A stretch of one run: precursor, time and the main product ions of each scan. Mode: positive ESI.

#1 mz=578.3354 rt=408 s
Mass | 95.086 | 111.044 | 135.043 | 149.066 | 157.106 | 167.036 | 291.198 | 353.271 | 508.260 | 536.535
height | 0.73 | 0.74 | 0.66 | 0.82 | 0.76 | 0.74 | 0.82 | 0.72 | 1.00 | 0.69

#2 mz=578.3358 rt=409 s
Mass | 95.053 | 172.994 | 307.196 | 307.229 | 321.247 | 375.208 | 383.290 | 403.703 | 410.263 | 507.262
height | 0.83 | 0.78 | 0.69 | 0.74 | 0.72 | 0.69 | 0.74 | 0.69 | 0.82 | 1.00

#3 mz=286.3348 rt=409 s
Mass | 106.103 | 111.122 | 127.039 | 131.090 | 135.071 | 157.034 | 197.115 | 254.106 | 260.131 | 284.294
height | 0.91 | 0.82 | 0.84 | 0.93 | 0.77 | 0.79 | 0.93 | 1.00 | 0.77 | 0.95

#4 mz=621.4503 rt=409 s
Mass | 138.022 | 243.140 | 246.097 | 279.192 | 319.153 | 391.147 | 465.730 | 575.355 | 618.402 | 619.382
height | 0.27 | 0.26 | 0.26 | 0.53 | 0.30 | 0.28 | 0.26 | 1.00 | 0.27 | 0.46

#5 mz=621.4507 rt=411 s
Mass | 279.193 | 349.194 | 389.214 | 475.535 | 575.359 | 576.362 | 577.361 | 603.399 | 619.373 | 619.445
height | 0.28 | 0.28 | 0.21 | 0.21 | 1.00 | 0.40 | 0.28 | 0.31 | 0.55 | 0.46

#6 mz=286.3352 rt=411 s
Mass | 122.058 | 153.067 | 187.109 | 194.081 | 197.876 | 212.152 | 213.118 | 224.122 | 228.092 | 274.946
height | 0.77 | 1.00 | 0.75 | 0.75 | 0.70 | 0.70 | 0.81 | 0.75 | 0.70 | 0.97

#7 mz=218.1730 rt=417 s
Mass | 105.073 | 155.085 | 184.110 | 190.014 | 193.113 | 194.125 | 200.121 | 202.054 | 209.131 | 214.112
height | 0.81 | 0.40 | 1.00 | 0.38 | 0.63 | 0.35 | 0.61 | 0.38 | 0.72 | 0.38

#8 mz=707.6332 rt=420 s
Mass | 348.286 | 349.289 | 350.295 | 381.812 | 382.271 | 383.273 | 384.277
height | 0.28 | 0.06 | 0.01 | 0.01 | 1.00 | 0.24 | 0.05

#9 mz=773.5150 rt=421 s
Mass | 274.163 | 348.287 | 349.288 | 383.234 | 446.246 | 512.266 | 549.289 | 550.289 | 646.348 | 647.352
height | 0.10 | 0.50 | 0.20 | 0.12 | 0.17 | 0.10 | 0.11 | 0.14 | 1.00 | 0.28

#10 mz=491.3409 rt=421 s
Mass | 184.070 | 221.066 | 257.100 | 283.150 | 287.125 | 369.265 | 395.651 | 397.728 | 431.284 | 488.281
height | 0.62 | 0.69 | 0.79 | 0.63 | 0.67 | 0.78 | 0.59 | 0.64 | 0.60 | 1.00

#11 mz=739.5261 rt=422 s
Mass | 157.109 | 234.106 | 265.149 | 348.286 | 382.175 | 382.269 | 383.270 | 410.256 | 506.258 | 612.368
height | 0.10 | 0.13 | 0.12 | 0.34 | 0.12 | 1.00 | 0.24 | 0.11 | 0.11 | 0.23

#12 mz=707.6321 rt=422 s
Mass | 214.955 | 214.998 | 287.773 | 348.288 | 349.290 | 350.291 | 382.273 | 383.277 | 384.276 | 705.416
height | 0.02 | 0.02 | 0.02 | 0.31 | 0.07 | 0.03 | 1.00 | 0.24 | 0.02 | 0.02

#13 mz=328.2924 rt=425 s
Mass | 173.135 | 189.165 | 219.212 | 237.226 | 268.211 | 294.279 | 295.284 | 296.285 | 311.260 | 326.304
height | 0.04 | 0.04 | 0.05 | 0.06 | 0.05 | 1.00 | 0.18 | 0.05 | 0.06 | 0.10

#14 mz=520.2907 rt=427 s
Mass | 267.199 | 518.268 | 518.298 | 518.371
height | 0.06 | 0.70 | 1.00 | 0.06

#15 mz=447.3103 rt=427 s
Mass | 106.052 | 144.102 | 172.975 | 190.090 | 262.147 | 275.204 | 277.320 | 345.196 | 444.223 | 445.234
height | 0.46 | 0.36 | 0.43 | 0.40 | 0.36 | 0.39 | 0.39 | 0.36 | 1.00 | 0.55

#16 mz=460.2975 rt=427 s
Mass | 114.092 | 158.096 | 213.083 | 219.147 | 312.166 | 409.275 | 427.251 | 432.052 | 441.309 | 458.277
height | 0.96 | 1.00 | 0.90 | 0.98 | 0.90 | 1.00 | 0.92 | 0.92 | 0.98 | 0.98

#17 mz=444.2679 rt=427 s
Mass | 157.109 | 188.071 | 258.141 | 275.200 | 283.217 | 312.669 | 334.957 | 335.810 | 426.367 | 441.309
height | 0.81 | 0.74 | 0.84 | 0.82 | 0.76 | 0.74 | 0.74 | 1.00 | 0.90 | 0.89

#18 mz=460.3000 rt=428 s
Mass | 203.178 | 204.098 | 207.178 | 211.109 | 325.680 | 345.055 | 347.239 | 390.261 | 401.195 | 458.291
height | 0.63 | 0.57 | 0.51 | 0.65 | 0.65 | 0.62 | 0.53 | 0.55 | 0.56 | 1.00

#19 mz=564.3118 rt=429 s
Mass | 173.150 | 175.157 | 221.202 | 226.960 | 249.159 | 291.158 | 317.189 | 405.187 | 494.107 | 562.407
height | 0.68 | 0.61 | 0.63 | 1.00 | 0.59 | 0.59 | 0.58 | 0.69 | 0.61 | 0.94

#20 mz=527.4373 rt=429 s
Mass | 155.023 | 187.029 | 253.101 | 260.076 | 358.208 | 394.210 | 450.722 | 469.220 | 510.254 | 524.250
height | 0.29 | 0.28 | 0.46 | 0.30 | 0.32 | 0.28 | 0.31 | 0.30 | 0.28 | 1.00

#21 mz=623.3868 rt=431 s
Mass | 146.117 | 147.123 | 298.175 | 351.217 | 364.141 | 405.195 | 431.188 | 605.320 | 620.431 | 621.390
height | 1.00 | 0.66 | 0.49 | 0.48 | 0.38 | 0.39 | 0.58 | 0.44 | 0.74 | 0.56

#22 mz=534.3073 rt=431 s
Mass | 97.104 | 123.086 | 165.087 | 208.112 | 276.125 | 329.657 | 337.150 | 462.262 | 493.200 | 531.384
height | 0.55 | 0.53 | 0.56 | 0.65 | 0.61 | 0.59 | 0.53 | 0.60 | 0.62 | 1.00

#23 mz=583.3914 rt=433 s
Mass | 133.100 | 173.134 | 175.148 | 183.082 | 290.158 | 292.169 | 293.174 | 341.287 | 409.206 | 569.325
height | 0.41 | 0.36 | 0.70 | 0.44 | 0.51 | 0.35 | 0.36 | 0.38 | 0.52 | 1.00

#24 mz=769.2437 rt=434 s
Mass | 149.020 | 158.963 | 193.049 | 237.074 | 341.069 | 383.270 | 430.913 | 463.189 | 498.248 | 766.455
height | 0.17 | 0.11 | 1.00 | 0.11 | 0.14 | 0.11 | 0.14 | 0.10 | 0.13 | 0.12

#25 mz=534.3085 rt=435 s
Mass | 333.231 | 429.292 | 432.226 | 436.260 | 472.255 | 474.260 | 478.268 | 531.376 | 532.176 | 532.278
height | 0.06 | 0.07 | 0.06 | 0.07 | 0.12 | 0.09 | 0.06 | 0.12 | 0.06 | 1.00

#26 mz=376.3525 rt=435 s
Mass | 159.080 | 163.070 | 179.041 | 190.045 | 202.965 | 287.232 | 299.147 | 317.209 | 357.240 | 367.113
height | 0.79 | 0.63 | 0.60 | 0.62 | 0.63 | 0.76 | 1.00 | 0.92 | 0.70 | 0.70

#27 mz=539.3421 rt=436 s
Mass | 133.981 | 207.189 | 296.140 | 463.245 | 478.275 | 479.279 | 507.492 | 536.252 | 536.326 | 537.259
height | 0.25 | 0.29 | 0.32 | 0.24 | 0.57 | 0.40 | 0.24 | 1.00 | 0.40 | 0.76

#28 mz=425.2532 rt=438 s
Mass | 148.078 | 150.094 | 167.079 | 344.877 | 347.213 | 361.178 | 365.193 | 391.229 | 392.218 | 397.718
height | 0.51 | 0.58 | 0.56 | 0.57 | 0.53 | 0.53 | 0.96 | 0.93 | 1.00 | 0.53

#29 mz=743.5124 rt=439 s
Mass | 226.952 | 339.193 | 370.212 | 381.203 | 382.273 | 383.274 | 384.272 | 396.225 | 397.232 | 741.461
height | 0.13 | 0.09 | 0.24 | 0.11 | 1.00 | 0.48 | 0.12 | 0.43 | 0.16 | 0.14

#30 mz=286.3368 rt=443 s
Mass | 107.966 | 169.097 | 175.146 | 220.936 | 233.135 | 260.914 | 267.152 | 268.307 | 269.224 | 281.107
height | 0.71 | 0.87 | 0.68 | 0.89 | 1.00 | 0.77 | 0.71 | 0.75 | 0.91 | 0.82

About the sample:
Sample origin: Cyanobacteria
MS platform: maXis
Preparation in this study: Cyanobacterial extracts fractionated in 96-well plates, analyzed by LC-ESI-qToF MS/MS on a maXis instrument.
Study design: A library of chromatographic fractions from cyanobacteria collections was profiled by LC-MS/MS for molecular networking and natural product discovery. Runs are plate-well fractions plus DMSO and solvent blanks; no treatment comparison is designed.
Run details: method: LC-ESI-qToF MS/MS, maXis
Data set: Cyanobacteria
MassIVE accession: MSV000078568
